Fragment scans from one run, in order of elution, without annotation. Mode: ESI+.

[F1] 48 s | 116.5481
96.036:39 105.039:89 114.043:100 115.008:46

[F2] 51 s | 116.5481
96.034:26 105.040:46 114.045:100 115.009:19

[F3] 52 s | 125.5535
78.994:37 88.957:35 105.037:59 105.061:8 106.062:16 114.044:100

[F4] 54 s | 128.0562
78.022:9 87.029:10 96.033:19 105.039:83 105.138:3 114.044:100 115.008:16 117.045:9 118.009:10 124.048:15

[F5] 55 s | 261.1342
115.007:21 157.084:13 171.035:12 173.048:13 184.041:15 197.130:14 206.899:12 209.070:29 219.060:31 220.093:15 225.043:14 230.931:16 237.066:100 237.100:10

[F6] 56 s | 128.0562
78.022:10 81.071:8 87.029:22 96.036:11 96.992:6 105.039:57 112.988:6 113.945:15 114.044:100 115.004:20 115.048:8 117.050:22 123.049:19 126.052:12

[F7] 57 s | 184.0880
96.039:22 96.992:21 105.040:26 114.040:19 117.039:34 124.974:20 126.044:100 133.978:50 141.962:30 142.981:30 155.034:27 166.023:16 177.987:16 184.088:28

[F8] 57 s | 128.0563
87.031:7 96.035:18 96.998:5 99.003:4 105.040:61 109.053:5 111.081:5 114.043:100 115.004:7 116.006:4 117.009:4 117.124:6 118.031:5 126.054:14

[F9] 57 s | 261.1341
151.030:4 171.030:3 174.009:6 203.075:5 210.991:3 212.920:3 219.055:14 220.002:4 221.928:5 237.065:19 243.134:7 243.304:4 248.944:7 261.131:100

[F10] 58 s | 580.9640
330.963:26 332.867:75 382.881:27 410.841:100 411.352:28 428.857:69 448.861:25 464.880:60 482.948:29 484.972:52 527.458:27 527.854:31 562.947:27 580.967:34

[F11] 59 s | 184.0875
117.041:32 126.043:100 127.050:33 134.022:40 135.050:42 144.029:62 145.950:42 148.948:43 154.077:38 159.973:74 160.969:39 166.988:69 177.981:48 184.085:39

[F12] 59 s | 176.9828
106.989:21 127.039:40 135.042:23 141.963:23 144.027:29 153.029:28 157.983:27 158.974:10 174.985:17 176.979:100

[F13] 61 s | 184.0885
87.027:21 102.972:19 126.045:24 131.975:17 133.979:45 134.975:25 141.952:18 142.983:45 144.027:39 153.036:36 163.960:20 164.953:17 166.988:23 172.969:100

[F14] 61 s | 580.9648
332.868:78 374.820:92 392.834:85 393.831:50 410.842:69 428.851:88 446.871:89 448.858:56 484.976:100 485.973:49 541.847:55 562.949:66 563.944:51 580.960:58

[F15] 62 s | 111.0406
81.521:19 87.004:41 90.478:7 90.526:51 98.512:63 99.532:100

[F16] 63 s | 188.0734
118.067:24 130.090:17 134.945:89 135.006:4 139.019:26 144.075:28 146.058:45 152.962:29 162.012:25 170.966:63 188.070:100

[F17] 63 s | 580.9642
368.903:74 372.952:54 392.827:65 393.837:36 410.842:100 428.864:86 446.859:86 447.865:51 463.315:39 464.871:52 465.899:42 466.888:72 484.971:70 580.961:76

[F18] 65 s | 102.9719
84.961:100 97.029:42 102.973:27

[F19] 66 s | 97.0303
96.992:16 97.008:100 97.044:16 97.063:3

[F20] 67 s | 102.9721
84.962:100 87.984:9 88.024:13 89.059:4 94.990:11 97.027:16 101.026:10 102.970:36

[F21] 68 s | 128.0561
97.995:23 105.040:100 114.045:76 115.009:18 118.057:11

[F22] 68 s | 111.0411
79.019:100 88.026:91 111.041:45

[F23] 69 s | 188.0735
84.958:17 115.005:19 118.064:24 120.965:13 123.081:21 135.043:20 146.038:8 146.059:15 152.957:15 162.010:12 170.956:31 176.000:22 177.090:23 188.072:100

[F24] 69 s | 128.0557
85.032:51 92.091:17 99.003:100 100.991:35 105.034:76 114.044:76 115.007:45

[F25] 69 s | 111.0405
74.976:41 88.025:33 97.030:100

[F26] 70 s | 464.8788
305.840:58 332.862:60 368.880:100 374.818:78 383.843:53 392.833:92 397.367:65 410.835:94 422.837:53 430.857:55 430.881:60 446.891:76 447.876:56 464.879:66

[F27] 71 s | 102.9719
79.020:11 84.960:100 88.022:32 97.018:13 102.969:25

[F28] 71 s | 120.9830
84.961:100 85.967:4 88.024:3 97.027:7 102.969:34 120.980:29

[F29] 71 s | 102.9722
79.017:20 84.961:100 88.025:47 94.993:15 97.027:17 102.973:17

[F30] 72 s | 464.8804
251.993:31 332.863:38 356.805:46 368.912:40 369.938:32 374.820:59 387.906:30 410.829:31 428.849:100 440.482:32 444.084:30 446.859:68 447.853:48 462.870:29

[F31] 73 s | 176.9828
106.991:100 115.968:58 118.945:33 140.967:27 141.961:40 147.996:37 159.967:54

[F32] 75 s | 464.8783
296.839:48 309.931:44 313.890:39 314.856:72 369.863:34 386.905:43 392.833:38 410.842:67 428.859:79 431.170:40 445.060:42 446.860:63 463.238:35 464.875:100

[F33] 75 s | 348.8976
158.119:46 172.061:61 191.062:43 234.959:59 239.074:44 255.052:100 267.912:63 273.061:51 281.891:45 297.897:55 320.890:44 329.208:43 333.035:90 346.896:49

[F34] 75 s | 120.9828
84.960:100 85.004:5 85.964:4 102.972:60 104.978:4 120.980:43

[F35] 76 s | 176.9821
87.044:9 97.970:6 106.993:7 133.063:8 135.105:9 149.022:8 156.978:11 159.983:5 176.980:100

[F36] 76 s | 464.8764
292.825:34 332.864:71 338.879:37 356.814:35 368.889:51 376.825:33 386.896:67 393.828:35 394.829:38 410.844:100 428.850:65 430.862:42 446.861:63 464.870:68

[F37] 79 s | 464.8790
284.874:20 329.901:24 330.896:20 350.873:32 368.872:23 374.823:30 391.055:23 392.847:36 410.841:27 426.361:21 428.856:77 438.912:21 446.864:56 464.875:100

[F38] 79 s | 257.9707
84.961:18 132.080:26 193.890:30 198.932:19 207.052:23 234.954:60 236.003:33 237.059:44 239.148:100 239.937:26 240.155:30 252.943:21 254.959:22 257.967:16

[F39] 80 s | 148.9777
88.954:64 96.033:100 97.009:61 106.974:91 114.046:99 115.008:90 130.009:86 133.009:84

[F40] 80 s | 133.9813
97.955:13 97.991:22 109.999:26 116.975:29 124.978:54 133.979:100

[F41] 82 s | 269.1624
101.051:18 135.128:23 157.085:45 194.914:22 198.931:26 203.919:28 216.941:30 233.901:22 234.948:50 240.949:18 250.942:20 251.907:22 252.961:100 269.162:78

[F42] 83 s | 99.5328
88.008:29 88.025:54 97.029:100

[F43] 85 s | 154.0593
96.993:6 106.993:10 107.053:1 116.049:9 119.139:1 126.004:5 131.000:4 132.043:20 142.986:6 149.010:4 154.056:100

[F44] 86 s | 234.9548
119.001:6 163.031:5 166.085:5 173.043:6 180.924:8 181.972:7 207.032:5 207.050:8 219.062:23 219.214:5 224.155:6 231.933:8 232.925:9 234.952:100

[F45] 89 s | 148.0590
84.961:62 102.968:16 125.059:26 126.043:28 139.053:100 148.058:23

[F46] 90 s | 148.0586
102.972:22 104.033:38 113.040:28 126.044:48 130.011:22 135.050:20 139.052:100 139.175:4 148.057:37

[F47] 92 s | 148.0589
120.979:9 126.045:23 130.021:9 134.982:13 138.994:13 139.053:100 140.050:3 148.060:22

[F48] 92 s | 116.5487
115.012:100

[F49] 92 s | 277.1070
194.905:10 195.909:9 203.915:12 212.916:6 228.923:7 234.950:8 237.068:22 239.936:7 248.947:8 253.068:8 258.925:6 266.945:7 269.917:8 277.106:100

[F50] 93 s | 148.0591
84.962:27 126.043:100 128.020:21 129.980:24 135.052:13 137.063:18 139.016:18 139.051:61 144.980:29 148.060:33

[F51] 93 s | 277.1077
190.925:14 194.907:21 198.931:21 207.054:20 216.945:17 217.920:14 223.057:13 230.874:14 230.929:25 234.952:67 248.950:16 257.967:28 260.918:15 277.105:100

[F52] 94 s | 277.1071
140.914:21 182.977:27 194.912:38 209.094:24 224.897:23 230.924:45 235.950:40 236.948:22 237.066:28 248.943:52 251.077:28 258.944:21 266.954:100 269.925:31

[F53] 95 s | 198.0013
162.940:20 173.982:33 174.980:100 175.841:9 179.986:6 187.966:17 192.123:23 194.914:6 198.000:90

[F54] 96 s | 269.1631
84.961:16 133.098:16 176.946:16 189.114:13 212.916:14 216.938:14 221.921:19 232.907:19 234.950:100 239.155:21 250.940:45 251.980:14 252.964:100 269.162:39

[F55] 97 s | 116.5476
97.996:71 99.012:54 100.023:29 102.975:24 105.047:100 108.000:66 114.031:16

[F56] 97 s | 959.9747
239.937:34 401.844:12 585.209:100 704.725:62 760.686:36 847.742:60 866.312:41 888.610:65 902.034:62 957.943:71 958.034:54

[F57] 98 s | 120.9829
84.961:100 102.014:3 102.971:55 120.981:46

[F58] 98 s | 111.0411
74.977:24 79.018:100 83.937:4 87.003:36 88.024:35 97.017:25 97.033:45 99.011:57 100.032:29 111.038:33

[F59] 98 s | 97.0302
78.998:100

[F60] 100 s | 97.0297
78.998:90 86.008:100

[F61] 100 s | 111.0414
74.975:37 87.005:49 88.023:100 99.015:49 100.020:18 103.997:52

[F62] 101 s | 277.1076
185.909:6 196.948:5 198.928:5 212.915:11 216.937:7 234.950:23 248.947:5 251.083:4 251.906:4 252.966:8 255.802:5 257.974:4 269.917:10 277.104:100

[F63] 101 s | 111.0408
81.522:26 88.020:26 90.526:77 90.861:5 92.234:11 98.513:32 99.533:69 108.539:100

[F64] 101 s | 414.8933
296.845:31 307.943:24 310.882:22 316.835:19 322.848:33 332.842:21 342.852:29 354.916:19 368.877:100 369.873:32 378.866:32 386.888:34 398.848:23 413.184:22

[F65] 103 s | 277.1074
194.905:6 212.917:12 221.925:5 230.937:5 233.891:5 234.951:25 242.927:4 251.093:5 252.960:8 257.969:6 265.008:6 266.950:18 269.916:6 277.105:100

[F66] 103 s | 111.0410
74.976:60 88.024:100 97.029:55 100.027:77

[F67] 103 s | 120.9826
84.961:100 102.972:58 120.982:28

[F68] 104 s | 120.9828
84.960:100 85.019:2 85.973:5 88.024:6 97.029:3 102.972:81 120.982:56

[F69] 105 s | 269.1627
89.064:13 101.058:12 107.069:20 133.089:26 139.042:12 145.084:33 163.096:13 216.941:20 221.920:12 222.949:14 234.951:47 252.961:27 261.020:12 269.159:100

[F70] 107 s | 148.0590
100.989:5 107.906:3 113.035:9 117.040:5 126.045:25 135.048:5 135.977:3 137.009:3 139.053:100 140.055:4 140.814:4 143.000:5 145.021:5 148.056:37

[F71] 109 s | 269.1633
89.061:32 124.086:18 133.101:16 145.086:18 214.916:21 216.947:32 223.968:15 230.926:15 233.892:15 234.953:100 239.149:50 250.942:15 252.960:69 269.160:41

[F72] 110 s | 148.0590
87.046:7 88.971:12 95.026:16 117.043:3 139.051:100 143.995:9 148.060:51

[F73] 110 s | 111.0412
79.022:40 87.005:37 88.022:100 90.963:11 97.028:51 99.016:60 100.033:56 102.861:12

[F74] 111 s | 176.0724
106.985:5 125.002:5 132.044:5 135.946:4 138.960:7 141.957:3 148.939:5 154.059:22 157.999:4 158.966:4 167.044:3 168.964:3 171.033:3 176.071:100

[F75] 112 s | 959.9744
379.793:19 764.791:13 789.983:12 814.727:11 852.682:21 957.996:10 959.967:100

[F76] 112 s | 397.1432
175.025:5 219.056:4 232.932:4 237.065:3 263.080:15 265.838:4 296.825:4 301.084:4 307.106:11 351.084:4 351.133:100 351.174:7 352.135:14 360.859:4

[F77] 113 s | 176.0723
104.030:3 128.939:2 132.049:8 142.984:3 143.985:3 144.083:3 147.969:2 154.013:2 154.032:3 154.056:19 156.965:7 158.002:5 163.025:2 176.071:100

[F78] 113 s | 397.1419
219.049:2 224.934:3 237.066:3 263.081:11 277.091:2 285.892:2 289.098:3 295.832:2 307.109:17 333.114:2 350.863:2 351.133:100 352.137:17 353.131:2

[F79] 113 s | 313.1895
85.110:15 101.061:34 115.087:15 145.018:14 151.099:22 212.035:16 225.139:21 242.902:15 258.893:27 261.914:18 275.897:17 276.906:55 299.905:17 313.185:100

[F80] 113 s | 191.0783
84.960:7 123.034:12 125.985:15 127.072:7 134.940:7 136.943:8 143.998:24 150.014:9 156.943:7 162.011:25 164.012:12 171.987:7 174.970:12 191.077:100

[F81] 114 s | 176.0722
110.031:2 115.039:2 119.003:3 123.038:3 132.045:5 140.961:3 141.047:2 154.057:14 156.960:6 156.992:2 158.961:2 163.028:2 167.065:2 176.070:100

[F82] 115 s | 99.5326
80.996:44 88.025:100 91.023:52 97.025:54

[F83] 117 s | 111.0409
83.042:24 87.004:64 88.023:100 91.021:54 97.028:31

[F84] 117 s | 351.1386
219.056:19 225.892:17 237.061:18 263.079:34 271.922:22 285.875:18 291.904:23 307.112:29 312.925:31 314.919:22 320.885:40 349.152:41 349.191:39 351.135:100

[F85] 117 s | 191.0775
103.900:7 121.074:9 138.043:13 143.995:20 148.974:12 153.952:12 154.951:9 160.064:17 162.007:43 172.098:10 174.975:11 182.074:12 183.027:13 191.078:100

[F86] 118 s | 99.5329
88.026:81 91.027:37 97.028:100 98.028:49

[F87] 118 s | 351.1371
178.994:10 219.064:9 223.929:13 234.869:10 253.914:10 263.080:17 263.189:10 264.082:10 269.923:10 275.856:14 307.106:12 317.917:13 349.181:20 351.136:100

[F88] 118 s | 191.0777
84.956:9 123.043:13 125.986:14 138.044:16 144.000:14 145.018:14 150.016:12 160.058:13 162.007:21 163.024:8 173.012:7 174.982:9 182.045:9 191.075:100

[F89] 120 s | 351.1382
141.005:6 163.029:6 189.044:6 215.022:7 237.069:12 263.082:15 307.106:21 307.173:6 309.059:8 317.905:7 333.863:7 335.103:7 349.176:7 351.136:100

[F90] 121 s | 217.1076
84.959:4 139.997:4 152.950:4 157.082:10 174.969:1 176.068:4 182.904:1 193.019:5 198.955:4 201.084:2 201.140:4 209.073:5 215.025:6 217.106:100

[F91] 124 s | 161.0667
100.992:1 104.030:1 113.036:2 117.039:1 125.988:1 126.044:4 139.051:12 140.053:1 143.997:2 145.019:2 148.058:3 161.065:100

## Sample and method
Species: Homo sapiens
MS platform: maXis
Preparation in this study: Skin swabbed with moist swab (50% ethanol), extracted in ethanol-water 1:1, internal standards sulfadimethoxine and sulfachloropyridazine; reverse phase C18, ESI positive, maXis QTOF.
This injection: method: C18 reverse phase, ESI positive, maXis; clinical group: healthy; extract: ethanol-water 1:1; material: facial skin swab
Project: Shiseido skin samples
